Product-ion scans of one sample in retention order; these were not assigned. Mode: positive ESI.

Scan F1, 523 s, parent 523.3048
mz,intensity
512.247,14
496.343,12
495.239,9
494.236,29
479.336,16
478.333,56
435.162,11
419.259,8
339.291,7
313.276,7
256.005,14
252.958,10
240.102,8
237.994,6
220.039,7
214.942,7
196.932,12
185.078,6
184.075,100
163.017,10
125.001,12
104.108,47

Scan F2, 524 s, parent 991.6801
mz,intensity
991.679,10
498.348,6
497.346,25
496.344,100
479.335,2
478.331,5
184.075,35
104.108,20

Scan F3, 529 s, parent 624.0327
mz,intensity
624.031,3
622.029,100
558.014,4
541.009,2
540.004,13
477.987,5
475.993,3
455.986,3
415.971,2
413.976,2
393.970,3
331.952,2

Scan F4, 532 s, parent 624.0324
mz,intensity
624.033,3
622.029,100
558.016,5
541.009,2
540.005,12
477.988,5
475.993,3
455.985,3
415.971,2
413.976,2
393.969,3

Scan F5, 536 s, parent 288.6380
mz,intensity
274.010,13
270.962,9
256.001,100
252.953,42
240.953,10
240.097,25
240.004,10
237.990,78
222.943,11
214.938,58
206.922,24
196.928,70
188.923,20
184.071,41
181.023,12
180.908,11
178.916,15
170.912,28
166.060,11
146.973,8
124.998,25
104.106,14

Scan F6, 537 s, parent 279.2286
mz,intensity
258.034,17
228.977,17
216.974,14
210.966,17
198.967,22
192.959,16
184.929,22
184.071,100
180.956,19
179.081,13
177.065,13
166.062,22
162.945,73
154.939,34
136.928,41
124.999,26
123.078,13
118.919,21
112.989,34
109.100,17
104.105,32
95.084,27

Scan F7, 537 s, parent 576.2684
mz,intensity
576.270,58
525.215,23
521.250,40
520.246,51
461.171,24
379.120,44
379.093,20
355.187,32
353.187,22
337.174,64
326.008,21
294.014,23
266.001,25
265.003,25
255.999,67
252.952,26
240.097,26
237.992,22
226.940,40
217.961,29
184.073,51
104.106,100

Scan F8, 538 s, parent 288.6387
mz,intensity
274.010,13
270.963,14
257.003,10
256.000,100
252.953,32
240.096,26
240.005,11
237.990,79
222.944,13
214.938,54
206.923,25
196.928,62
188.923,20
184.072,32
181.024,13
180.907,14
178.917,14
170.912,21
166.061,11
152.901,7
124.999,25
104.106,17

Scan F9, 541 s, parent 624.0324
mz,intensity
624.032,2
622.029,100
558.015,4
540.004,13
477.988,4
475.992,3
455.986,3
393.969,3

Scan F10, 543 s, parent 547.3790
mz,intensity
547.379,100
543.829,4
517.323,3
486.275,5
485.260,10
465.678,4
458.976,3
453.783,4
427.244,3
402.457,3
402.070,3
398.924,3
383.135,4
359.173,3
355.191,3
204.036,3
194.929,3
185.076,6
184.072,74
178.227,3
88.003,4
65.974,3

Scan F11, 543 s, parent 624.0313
mz,intensity
624.031,2
622.029,100
558.015,5
540.004,14
477.988,4
475.992,3
455.985,3
413.975,2
393.968,3

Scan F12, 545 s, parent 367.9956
mz,intensity
325.143,100
311.129,60
310.810,66
303.979,60
293.276,64
284.902,65
281.927,62
260.810,61
252.262,63
226.887,69
225.882,61
219.872,65
216.083,62
209.024,78
207.985,70
204.883,95
200.860,59
184.069,81
179.860,61
165.042,68
156.027,68
98.975,79

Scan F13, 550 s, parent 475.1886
mz,intensity
473.308,14
350.111,13
306.179,14
288.167,36
287.165,100
270.159,24
269.155,44
215.925,15
213.931,33
211.929,31
197.916,19
195.921,22
193.920,20
183.065,19
181.052,18
143.001,16
140.997,16
140.000,20
131.974,14
117.958,29
115.964,57
113.963,84

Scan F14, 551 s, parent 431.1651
mz,intensity
349.109,8
306.184,5
305.177,17
288.169,15
287.165,69
285.150,22
283.135,5
270.157,5
269.155,38
267.138,7
265.123,16
233.099,7
211.930,15
193.918,15
193.070,6
131.975,15
128.999,6
115.964,18
114.966,6
113.963,100
111.968,7
97.968,5

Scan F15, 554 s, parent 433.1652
mz,intensity
329.176,11
305.174,17
288.171,9
287.166,43
285.150,14
269.155,25
267.140,16
265.858,9
265.125,8
229.944,9
211.932,17
193.921,10
181.048,12
169.025,16
141.993,9
133.976,9
131.973,10
117.960,18
116.963,9
115.963,18
113.963,100
112.999,12

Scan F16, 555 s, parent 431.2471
mz,intensity
305.172,9
288.166,7
287.161,49
285.148,11
283.128,9
270.153,7
269.150,34
267.133,12
263.105,9
235.110,10
211.927,15
193.916,8
181.048,9
169.024,13
142.998,8
131.972,11
116.960,8
115.962,24
114.962,10
113.962,100
112.997,21
111.966,12

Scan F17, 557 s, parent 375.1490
mz,intensity
358.146,39
357.138,85
355.125,67
307.102,39
241.057,35
227.044,63
225.027,37
215.007,34
213.028,63
209.017,37
199.011,38
191.010,39
185.001,39
179.008,35
175.017,36
164.995,48
152.994,43
150.980,37
148.999,66
146.984,100
138.980,40
134.985,55

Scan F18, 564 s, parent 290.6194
mz,intensity
269.980,17
244.951,25
226.939,58
214.939,10
213.955,74
208.930,21
196.932,15
195.944,79
193.932,12
188.925,93
180.935,14
180.909,36
177.936,10
175.922,10
170.914,100
169.926,9
162.898,10
152.902,17
146.974,14
133.969,20
115.959,57
113.963,11

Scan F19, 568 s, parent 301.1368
mz,intensity
301.138,70
296.050,35
235.055,36
210.967,52
208.062,26
195.948,36
194.974,26
192.953,29
190.872,43
188.922,36
185.074,30
184.070,100
180.955,57
162.944,61
158.041,29
154.941,33
150.051,27
145.100,27
139.030,45
136.929,29
112.989,62
104.105,34

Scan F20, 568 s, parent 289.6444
mz,intensity
274.009,14
255.999,42
237.990,54
230.891,14
226.887,15
214.940,30
209.879,16
208.925,25
206.948,14
200.866,16
196.926,54
190.871,14
188.920,34
184.068,21
183.101,28
180.905,15
170.912,15
152.946,25
133.968,34
124.997,17
115.957,100
113.962,19

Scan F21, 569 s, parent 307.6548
mz,intensity
274.011,14
270.963,16
255.999,100
254.004,14
252.952,30
250.955,10
240.956,8
240.096,9
237.989,92
235.991,8
222.943,9
214.938,43
211.976,7
206.923,20
196.926,48
194.931,8
184.070,24
180.906,11
170.912,21
146.971,8
124.999,12
104.105,13

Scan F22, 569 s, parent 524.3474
mz,intensity
524.347,13
506.336,4
341.287,7
258.098,4
185.068,5
184.065,100
124.994,6
104.102,17

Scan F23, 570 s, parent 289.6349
mz,intensity
243.958,6
240.940,9
238.015,6
226.928,8
223.945,13
209.935,6
205.934,9
202.933,7
198.937,7
198.107,13
196.921,7
190.865,16
183.099,6
182.085,11
180.050,7
170.905,6
163.911,6
160.980,6
133.963,19
122.102,6
115.954,100
113.959,10

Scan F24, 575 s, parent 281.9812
mz,intensity
258.963,23
240.956,21
231.896,12
228.956,13
220.947,16
208.881,49
202.940,86
200.866,17
194.950,14
194.924,58
190.871,36
188.923,16
188.877,14
187.936,20
184.929,100
180.907,12
172.929,15
170.913,30
166.917,12
154.919,15
150.026,17
149.025,19

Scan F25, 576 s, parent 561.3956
mz,intensity
561.396,100
518.266,2
480.188,2
479.184,5
462.701,2
461.165,2
456.764,2
424.159,2
423.155,5
260.972,2
258.963,8
250.954,2
242.955,2
241.957,2
240.955,11
238.956,2
228.941,2
222.943,2
202.940,3
194.927,2
184.929,6
129.071,2

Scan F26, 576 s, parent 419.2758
mz,intensity
419.274,100
375.217,8
374.034,4
362.802,4
357.713,5
344.820,4
339.217,4
335.167,5
315.213,4
301.931,4
297.223,4
293.135,12
266.961,4
255.998,5
248.946,6
210.925,5
206.922,4
197.053,4
181.022,4
161.973,4
149.023,8
109.103,4

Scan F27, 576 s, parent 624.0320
mz,intensity
624.032,3
622.029,100
558.015,4
540.005,12
477.988,4
475.992,3
455.987,2
413.977,2
393.970,3

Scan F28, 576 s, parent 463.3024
mz,intensity
463.302,54
448.316,6
429.288,5
392.293,10
386.981,4
375.215,6
352.965,4
327.358,4
324.873,6
312.325,35
308.806,5
295.313,11
294.314,100
292.307,5
272.784,6
271.187,4
258.792,6
194.863,5
168.062,6
155.010,12
147.026,4
121.082,5

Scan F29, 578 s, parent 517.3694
mz,intensity
517.370,100
497.196,2
479.184,5
454.162,2
449.170,2
431.157,2
423.157,4
405.143,2
396.135,2
394.872,2
368.851,2
336.800,2
262.988,2
258.966,7
250.951,2
240.955,12
222.943,2
202.937,5
194.923,5
191.033,2
189.040,4
184.931,3

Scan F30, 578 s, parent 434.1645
mz,intensity
355.192,12
349.202,8
337.183,10
332.195,24
331.192,100
330.190,9
329.173,13
313.181,35
312.166,7
311.166,18
287.091,8
285.153,11
265.124,10
263.113,9
233.099,17
189.044,8
189.012,7
175.025,8
173.011,7
161.006,7
140.999,7
130.979,7

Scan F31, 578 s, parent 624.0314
mz,intensity
624.033,2
622.030,100
558.015,4
540.005,12
477.989,5
475.993,3
455.987,3
415.973,2
393.970,4
331.953,2

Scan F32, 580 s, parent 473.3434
mz,intensity
473.344,100
349.202,4
332.196,24
331.192,89
330.192,5
329.193,9
314.183,6
313.181,33
311.161,6
287.166,9
285.148,11
269.155,4
267.147,3
265.128,6
263.111,5
235.112,3
233.101,4
189.040,5
175.024,5
169.034,3
161.011,4
132.959,4

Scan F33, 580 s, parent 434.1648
mz,intensity
431.321,10
414.171,26
355.194,25
337.180,19
335.171,11
332.191,14
331.192,100
329.176,15
313.182,38
311.169,15
309.130,9
307.116,11
287.165,10
285.151,14
269.153,10
267.138,8
263.109,8
235.115,9
191.046,9
175.023,15
169.023,8
112.998,14

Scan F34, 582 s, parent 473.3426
mz,intensity
473.342,14
449.165,6
447.158,5
411.126,7
409.132,6
349.201,8
334.219,5
333.193,6
332.195,17
331.192,100
329.196,7
314.187,6
313.181,37
287.167,9
285.153,8
235.111,10
233.098,6
189.044,10
181.029,6
175.027,15
173.134,5
161.011,6

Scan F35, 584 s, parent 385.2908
mz,intensity
385.292,100
355.195,4
346.108,5
341.104,10
339.222,4
336.867,4
323.093,5
301.144,4
288.091,4
287.063,5
264.813,4
251.846,5
230.864,5
194.946,4
186.926,4
176.974,6
166.843,4
163.018,4
154.973,4
149.009,4
123.078,4
123.010,3

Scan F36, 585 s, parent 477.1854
mz,intensity
472.181,34
454.169,53
451.167,19
450.170,31
449.164,100
432.172,17
431.153,59
429.138,23
413.142,26
411.127,62
409.110,38
395.133,48
391.102,17
376.221,25
375.219,23
357.206,17
331.191,42
260.106,17
227.047,17
203.052,16
197.061,14
116.973,14

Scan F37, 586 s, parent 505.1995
mz,intensity
505.197,17
488.192,6
487.189,19
449.174,11
431.162,12
356.195,5
355.191,23
353.176,6
338.185,5
337.181,29
335.166,9
258.966,30
241.955,5
240.955,100
238.959,5
228.956,9
222.944,16
210.944,6
202.939,25
194.951,5
194.925,10
184.929,33

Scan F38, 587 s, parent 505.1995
mz,intensity
505.198,21
488.189,9
487.189,25
449.174,12
432.164,7
431.163,12
356.194,8
355.192,27
338.183,7
337.181,22
335.164,12
259.966,7
258.966,40
250.951,7
240.955,100
238.959,8
228.957,10
222.945,21
210.946,7
202.939,23
194.924,7
184.929,35

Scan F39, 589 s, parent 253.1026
mz,intensity
231.895,11
220.947,15
202.940,63
194.924,59
190.930,10
188.923,22
185.930,9
184.929,100
182.934,17
180.909,10
172.928,26
170.911,12
164.913,24
162.899,9
154.919,26
153.000,9
136.910,28
133.971,18
118.897,9
117.958,23
115.960,39
109.099,10

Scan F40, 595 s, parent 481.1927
mz,intensity
472.359,9
458.133,8
403.235,10
402.236,18
401.233,100
376.224,11
375.215,23
357.210,11
355.196,8
343.812,8
333.755,7
331.191,14
317.940,7
268.956,7
238.882,9
205.012,14
202.997,11
178.999,24
162.987,9
149.060,8
127.019,8
117.959,9

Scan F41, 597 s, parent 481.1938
mz,intensity
403.232,21
401.233,100
400.915,10
400.236,11
386.863,14
376.220,10
375.215,19
357.210,18
355.189,12
331.195,21
327.038,10
313.181,10
285.155,11
282.959,11
257.120,12
220.007,12
205.009,15
202.938,13
162.991,11
160.970,13
119.087,14
90.908,10

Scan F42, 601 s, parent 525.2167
mz,intensity
523.355,14
449.258,11
448.263,15
447.260,34
446.263,30
445.257,100
444.264,11
443.265,9
403.236,9
402.238,12
401.232,31
375.219,11
357.203,14
341.311,8
263.111,7
249.045,9
233.791,9
211.864,7
207.015,10
205.009,12
184.074,14
162.987,13

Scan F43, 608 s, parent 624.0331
mz,intensity
624.032,2
622.030,100
558.014,5
540.005,12
477.988,5
475.993,3
455.985,3
413.975,2
393.969,3

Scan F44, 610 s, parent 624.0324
mz,intensity
624.032,3
622.029,100
558.016,4
540.005,13
477.988,5
475.992,3
455.988,3
413.974,2
393.970,4
331.953,2

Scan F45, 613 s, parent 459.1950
mz,intensity
413.158,13
395.150,14
333.212,19
316.197,16
315.198,78
313.179,22
298.189,28
297.187,50
295.173,26
291.142,12
261.129,15
221.065,14
211.930,31
196.088,13
193.919,12
167.012,16
141.021,13
131.972,28
115.968,24
114.964,16
113.963,100
98.961,12

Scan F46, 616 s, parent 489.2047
mz,intensity
489.207,16
471.195,12
434.181,23
433.177,39
411.181,11
377.209,16
332.830,14
319.167,14
308.117,12
258.963,31
240.954,80
223.957,11
222.945,42
220.943,16
202.940,75
194.924,27
185.928,20
184.929,100
171.004,12
154.005,11
149.020,16
107.084,13

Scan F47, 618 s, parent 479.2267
mz,intensity
479.229,100
477.709,12
431.153,15
427.157,12
373.857,12
369.791,12
367.234,14
363.791,12
330.983,13
317.384,13
304.923,13
291.808,13
282.775,14
246.866,12
245.003,12
225.084,13
199.990,12
199.937,12
168.952,12
154.921,13
151.022,12
134.990,12

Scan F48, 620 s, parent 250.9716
mz,intensity
236.149,6
227.960,6
226.897,9
211.029,6
210.031,7
208.882,10
200.874,7
180.892,9
175.918,9
174.880,6
171.910,6
165.101,6
149.135,6
142.965,6
137.965,7
135.120,7
134.970,7
133.971,26
131.974,6
117.960,12
115.960,100
97.934,6

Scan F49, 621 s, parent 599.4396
mz,intensity
599.441,100
572.533,6
533.062,7
528.433,6
527.730,6
520.526,6
518.700,7
471.792,7
449.899,6
397.432,6
379.865,8
329.801,7
321.091,7
320.155,7
316.789,7
305.201,6
301.142,9
265.869,13
226.073,6
193.064,7
147.080,7
137.134,7

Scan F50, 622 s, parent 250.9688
mz,intensity
236.139,6
232.859,4
228.858,4
226.892,6
224.971,5
206.890,4
205.812,4
202.942,5
199.940,5
179.914,5
157.870,4
154.962,4
153.956,4
151.976,7
134.970,5
133.968,21
125.955,4
117.957,11
115.958,100
113.963,6
97.954,5
92.977,4

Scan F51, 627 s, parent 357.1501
mz,intensity
357.148,73
239.046,34
227.050,45
215.052,37
192.990,36
189.033,67
186.012,33
180.991,50
178.978,38
175.020,35
173.004,35
165.970,35
165.000,52
162.997,49
161.004,43
153.000,50
151.990,35
149.005,53
146.989,78
144.994,38
138.981,100
134.988,99

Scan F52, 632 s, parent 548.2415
mz,intensity
546.403,10
545.399,16
525.224,4
507.214,22
505.219,3
490.214,4
489.208,7
470.202,4
469.199,9
451.189,14
433.176,5
258.966,42
241.959,9
240.956,100
238.958,7
228.956,5
226.939,3
222.945,7
202.939,28
194.948,6
194.923,5
184.929,29

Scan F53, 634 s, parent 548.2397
mz,intensity
546.403,40
545.399,39
525.230,6
507.217,19
489.206,7
469.199,6
452.189,5
451.191,18
433.183,8
258.965,53
242.957,7
241.957,12
240.955,100
238.961,8
229.933,5
226.938,11
222.943,16
210.941,6
202.939,35
194.950,6
194.925,6
184.929,30

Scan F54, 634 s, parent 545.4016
mz,intensity
545.400,100
525.232,5
508.215,5
507.214,15
469.193,4
451.187,19
433.183,7
258.964,35
256.968,4
244.949,4
240.955,71
238.959,11
228.956,5
222.945,11
210.942,5
202.939,31
200.947,4
194.948,5
194.923,5
184.929,29
182.931,5
170.910,5

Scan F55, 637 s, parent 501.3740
mz,intensity
501.374,100
457.178,2
439.038,2
417.147,3
417.054,2
402.760,2
379.169,2
360.229,6
359.222,12
357.204,3
341.212,4
320.020,2
319.963,2
318.789,2
314.187,2
307.131,2
266.975,2
245.862,3
219.883,2
177.019,2
153.002,2
149.145,2

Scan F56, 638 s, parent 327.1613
mz,intensity
327.164,20
307.135,38
305.125,19
282.881,21
264.869,41
262.872,22
246.862,39
236.872,31
226.892,66
225.898,20
218.870,23
208.882,100
206.887,24
202.874,35
200.866,42
190.872,77
188.880,29
180.885,20
172.861,77
170.002,18
156.865,21
146.973,20

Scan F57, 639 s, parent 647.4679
mz,intensity
647.466,100
643.999,4
627.143,4
608.147,4
579.138,4
569.120,5
541.126,5
528.845,4
501.106,4
466.029,4
451.199,4
447.096,4
349.218,4
309.145,4
308.141,12
281.090,4
280.074,5
238.068,9
212.930,5
188.058,4
184.070,4
109.103,4

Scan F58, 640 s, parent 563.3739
mz,intensity
447.091,5
329.165,6
328.164,19
327.161,100
326.162,5
325.146,17
311.155,5
310.153,14
309.150,74
308.143,12
307.135,23
305.120,5
269.080,6
256.078,4
255.068,7
252.075,4
251.072,4
238.063,7
237.056,5
224.048,4
173.994,3
151.021,3

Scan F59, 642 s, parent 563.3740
mz,intensity
541.076,6
447.090,20
328.163,12
327.161,100
326.159,14
325.146,19
311.157,7
310.154,16
309.150,98
308.142,16
307.136,20
305.120,9
283.099,7
270.086,8
269.081,6
252.082,21
240.960,6
239.072,8
238.061,9
237.057,7
225.053,8
155.985,10

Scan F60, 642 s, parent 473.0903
mz,intensity
471.326,100
445.100,9
443.279,7
413.319,11
408.073,7
379.176,7
374.361,7
369.195,6
363.162,8
344.185,6
337.786,9
327.161,15
307.079,7
285.966,7
277.757,6
276.820,7
270.886,9
251.077,9
229.920,8
182.109,10
168.023,7
109.097,6

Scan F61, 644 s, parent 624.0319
mz,intensity
624.032,3
622.029,100
558.015,4
540.005,12
477.988,4
475.992,2
455.985,2
415.971,2
413.974,3
393.970,3

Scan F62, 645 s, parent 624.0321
mz,intensity
624.032,2
622.029,100
558.014,4
540.005,13
477.988,5
475.992,3
455.987,3
393.970,3
331.953,2

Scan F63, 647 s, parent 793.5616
mz,intensity
793.563,100
785.994,5
772.908,5
731.932,8
729.927,8
714.367,5
712.042,5
711.927,5
711.718,5
676.963,5
676.896,6
660.376,5
602.027,5
572.625,5
542.990,5
530.007,5
482.151,5
477.735,5
349.140,5
322.653,5
298.326,5
184.071,14

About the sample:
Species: Homo sapiens
Instrument: maXis
Run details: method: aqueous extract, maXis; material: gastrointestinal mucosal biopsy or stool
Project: Human dataset
